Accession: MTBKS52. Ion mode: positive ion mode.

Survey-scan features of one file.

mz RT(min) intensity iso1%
739.178 5.72 5.0e1 -
186.955 5.73 3.9e1 -
128.948 5.73 3.7e1 -
711.186 5.73 2.3e1 -
111.982 5.73 1.9e1 -
100.507 5.73 1.3e1 -
789.206 5.73 1.1e1 -
141.960 5.74 4.7e1 -
158.004 5.74 2.8e1 -
115.970 5.74 1.4e1 -
130.009 5.75 1.6e1 -
916.456 5.76 2.3e1 84
102.015 5.77 1.8e1 -
330.069 5.80 3.0e1 -
102.010 5.80 1.2e1 -
407.164 5.83 2.5e1 -
112.017 5.83 2.3e1 -
145.929 5.83 1.6e1 -
924.955 5.83 3.2e1 -
1572.253 5.87 5.4e1 -
985.371 5.87 2.2e1 -
227.028 5.88 3.2e1 -
112.013 5.89 2.8e1 -
986.071 5.89 1.7e1 -
493.142 5.89 1.2e1 -
110.017 5.89 1.7e1 -
100.509 5.90 1.3e1 -
831.215 5.92 3.5e1 -
139.040 5.93 5.4e1 -
237.956 5.93 4.7e1 -
689.202 5.94 2.7e1 -
527.152 5.94 1.9e1 -
1286.426 5.94 1.5e1 -
358.142 5.95 4.3e1 -
341.135 5.95 2.9e1 -
311.129 5.95 2.5e1 -
111.984 5.95 2.1e1 -
130.012 5.98 1.3e1 -
745.197 5.99 2.5e1 48
211.136 6.00 6.1e1 -
